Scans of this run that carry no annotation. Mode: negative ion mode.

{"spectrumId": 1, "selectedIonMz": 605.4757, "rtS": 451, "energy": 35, "mz": [460.1394, 275.1465, 220.1727, 179.0080, 158.9746, 115.9200, 112.9851, 100.9330], "h": [0.13, 0.11, 0.10, 0.11, 1.00, 0.46, 0.11, 0.91]}

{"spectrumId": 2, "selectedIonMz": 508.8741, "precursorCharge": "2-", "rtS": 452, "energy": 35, "mz": [919.7383, 811.9910, 788.5875, 437.3904, 372.8994, 351.3911, 304.9124, 174.9550, 173.4096, 173.4002], "h": [0.08, 0.07, 0.07, 0.06, 0.16, 0.07, 1.00, 0.50, 0.33, 0.15]}

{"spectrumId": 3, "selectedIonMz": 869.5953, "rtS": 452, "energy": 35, "mz": [819.2292, 755.2512, 702.5394, 390.1161, 347.8305, 287.7778, 203.0342, 133.8982, 119.9105, 112.9850], "h": [0.48, 0.49, 0.45, 0.46, 0.42, 0.41, 0.49, 0.29, 0.29, 1.00]}

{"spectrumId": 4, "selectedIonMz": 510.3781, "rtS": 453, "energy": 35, "mz": [277.4915, 241.1236, 197.7899, 173.4119, 173.4024, 157.2223, 126.2176, 102.9561, 96.6198, 95.8299], "h": [0.18, 0.17, 0.18, 0.51, 1.00, 0.19, 0.18, 0.19, 0.21, 0.17]}

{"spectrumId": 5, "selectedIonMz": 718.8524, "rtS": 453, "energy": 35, "mz": [672.3627, 378.9189, 310.9313, 310.8700, 281.3168, 264.8171, 242.9434, 175.9644, 174.9563, 165.9690], "h": [0.53, 0.37, 0.32, 0.24, 0.23, 0.26, 0.36, 0.27, 1.00, 0.25]}

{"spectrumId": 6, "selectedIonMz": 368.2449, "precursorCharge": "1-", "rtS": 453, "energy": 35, "mz": [324.0914, 296.0966, 266.0121, 224.0763, 199.0440, 154.9405, 109.0648, 109.0315, 102.9509], "h": [1.00, 0.49, 0.27, 0.67, 0.44, 0.29, 0.26, 0.23, 0.23]}

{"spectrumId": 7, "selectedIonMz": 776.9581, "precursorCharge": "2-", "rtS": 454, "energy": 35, "mz": [1143.1663, 925.6053, 776.9563, 717.5782, 581.1805, 476.5038, 290.0863, 265.9004, 217.1380, 173.4043], "h": [0.06, 0.06, 1.00, 0.24, 0.08, 0.05, 0.23, 0.05, 0.05, 0.64]}

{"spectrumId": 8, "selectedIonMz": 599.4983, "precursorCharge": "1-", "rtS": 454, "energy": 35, "mz": [553.3218, 463.2720, 285.1831, 173.4085, 150.5636, 147.3299, 147.3201, 147.3099, 147.3010, 147.2923], "h": [0.37, 0.42, 0.15, 1.00, 0.15, 0.17, 0.34, 0.69, 0.26, 0.23]}

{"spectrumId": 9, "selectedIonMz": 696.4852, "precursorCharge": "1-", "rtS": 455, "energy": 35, "mz": [393.9269, 266.0981, 263.3161, 241.9913, 202.8144, 158.9744, 140.1010, 115.9198, 100.9329, 86.9282], "h": [0.11, 0.10, 0.09, 0.10, 0.11, 1.00, 0.09, 0.36, 0.77, 0.10]}

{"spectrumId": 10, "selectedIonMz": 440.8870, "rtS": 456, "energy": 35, "mz": [383.2867, 304.9125, 228.8470, 174.9551, 146.9604, 124.8911, 86.9173], "h": [0.10, 0.77, 0.10, 1.00, 0.24, 0.11, 0.08]}

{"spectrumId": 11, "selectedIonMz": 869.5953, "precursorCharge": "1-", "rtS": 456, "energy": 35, "mz": [821.9892, 741.5908, 691.0076, 658.4863, 487.3405, 428.7336, 305.9048, 215.0474, 166.1644, 107.0993], "h": [0.82, 1.00, 0.82, 0.77, 0.82, 0.81, 0.81, 0.72, 0.71, 0.76]}

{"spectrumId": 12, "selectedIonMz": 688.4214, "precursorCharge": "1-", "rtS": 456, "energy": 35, "mz": [688.4197, 684.9570, 642.3847, 602.3135, 590.0003, 552.3341, 510.3286, 462.2841, 447.2740, 129.9923], "h": [1.00, 0.06, 0.21, 0.09, 0.06, 0.38, 0.06, 0.25, 0.05, 0.05]}

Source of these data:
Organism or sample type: Homo sapiens
Mass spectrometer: Obitrap ID-X Tribrid
Study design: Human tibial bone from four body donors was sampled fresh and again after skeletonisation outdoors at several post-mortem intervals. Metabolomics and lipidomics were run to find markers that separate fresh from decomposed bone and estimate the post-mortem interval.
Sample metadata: clinical group: deceased body donor; decomposition stage: Skeletonised; material: tibial bone; time: 790 days post-mortem; method: HILIC, negative ESI, metabolomics
Title: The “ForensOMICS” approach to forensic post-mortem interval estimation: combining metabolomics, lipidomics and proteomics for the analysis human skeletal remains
